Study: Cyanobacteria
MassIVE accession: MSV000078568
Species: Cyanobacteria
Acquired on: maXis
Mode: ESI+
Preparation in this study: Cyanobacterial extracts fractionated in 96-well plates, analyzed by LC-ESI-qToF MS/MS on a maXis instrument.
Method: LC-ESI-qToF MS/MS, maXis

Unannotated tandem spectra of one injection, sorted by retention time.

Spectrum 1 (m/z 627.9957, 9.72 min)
149.0473/12, 207.0327/11, 223.0641/68, 224.0697/20, 281.0512/24, 285.0068/32, 297.0853/23, 299.0629/19, 300.0573/12, 355.0680/45, 371.1002/100, 372.0998/55, 373.1007/28, 424.8998/12, 429.0931/13, 445.1207/31, 446.1190/22, 561.3875/11

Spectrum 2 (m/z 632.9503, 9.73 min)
226.9514/46, 286.0096/28, 355.0679/34, 356.0719/48, 357.0694/31, 362.9279/61, 371.1028/100, 372.1017/66, 373.1011/63, 374.0990/41, 375.0992/27, 430.9131/51, 431.0938/27, 445.1159/27, 446.1226/73, 447.1182/38, 598.4015/30, 630.5839/27

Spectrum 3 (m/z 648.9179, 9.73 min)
131.0889/48, 166.0786/53, 184.8882/53, 193.1556/60, 294.9323/56, 307.1856/54, 321.1165/51, 379.2395/56, 446.8935/57, 447.9059/51, 525.2427/72, 551.3728/57, 583.9460/64, 620.4047/76, 629.4534/64, 631.3870/56, 645.4447/51, 647.4067/100

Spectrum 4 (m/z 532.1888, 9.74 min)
152.1163/58, 166.0888/68, 167.0854/59, 175.1176/62, 216.0663/64, 226.9480/91, 231.2084/65, 265.1359/64, 293.0966/64, 325.2664/58, 463.3121/64, 463.7845/69, 483.3747/64, 521.3665/65, 529.4124/65, 530.3121/64, 530.3803/100, 530.5236/99

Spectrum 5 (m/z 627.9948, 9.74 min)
223.0643/37, 224.0632/23, 225.0398/27, 266.9992/25, 267.9993/13, 281.0518/30, 285.0109/20, 297.0847/17, 299.0602/14, 341.0195/13, 355.0707/37, 356.0700/25, 357.0705/14, 359.0321/18, 371.1012/100, 372.1032/43, 373.1006/17, 445.1187/30

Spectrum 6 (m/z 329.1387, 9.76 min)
96.0875/21, 98.1052/24, 117.0937/19, 159.1364/26, 214.1316/27, 233.2039/18, 250.2580/22, 252.0619/21, 263.0923/22, 267.2953/22, 268.2740/21, 269.2803/21, 283.1900/18, 285.2833/63, 286.2788/100, 295.1856/19, 304.2896/32, 326.7650/24

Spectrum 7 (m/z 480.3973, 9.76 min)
123.1189/90, 149.0276/66, 169.0824/61, 237.1129/68, 260.0253/79, 269.7050/89, 319.1089/65, 335.2730/66, 343.1378/61, 364.1062/61, 413.3639/70, 439.3332/72, 441.2980/82, 457.3238/61, 463.3737/82, 474.1663/82, 478.2264/66, 478.3307/100

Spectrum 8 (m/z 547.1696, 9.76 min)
168.0490/39, 173.0803/42, 181.0929/40, 191.0349/42, 191.1862/42, 231.1965/42, 232.1112/45, 297.1548/47, 298.3532/39, 441.3668/53, 479.3368/45, 510.3420/41, 519.3312/38, 544.3217/46, 544.3635/62, 544.4035/51, 545.3340/100, 545.3925/44

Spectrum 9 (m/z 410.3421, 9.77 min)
134.1022/45, 147.1146/53, 175.0783/51, 214.2553/51, 253.1974/45, 301.1552/65, 302.2568/52, 310.2453/46, 326.2975/49, 333.2772/80, 348.2252/53, 350.1960/46, 351.2843/73, 352.2874/100, 359.2960/53, 366.3347/47, 378.3298/52, 396.3320/48

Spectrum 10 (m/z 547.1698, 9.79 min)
111.0790/48, 122.0701/56, 139.0439/48, 158.9658/52, 180.1222/45, 303.7082/57, 366.3576/52, 440.4142/46, 467.4134/53, 477.3261/46, 481.2494/74, 481.3517/50, 499.3694/47, 511.3266/51, 545.2864/60, 545.3264/89, 545.3764/100, 545.4133/86

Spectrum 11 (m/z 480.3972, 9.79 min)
92.8613/35, 132.0409/39, 171.0261/39, 226.2580/36, 227.1478/36, 228.2278/40, 237.2294/47, 241.1379/33, 242.2900/44, 255.2820/33, 256.3014/39, 297.0947/34, 317.2631/44, 350.1551/36, 411.1498/33, 430.3453/34, 477.3275/100, 478.2831/38

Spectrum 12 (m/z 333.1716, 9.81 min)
121.1027/32, 137.1336/33, 201.8644/37, 202.1472/33, 265.9674/43, 268.2728/34, 286.2932/32, 291.9030/42, 292.2532/38, 298.3194/45, 313.2746/36, 317.2141/34, 321.2209/42, 329.2440/82, 330.1654/37, 330.2468/60, 331.1801/34, 331.2155/100
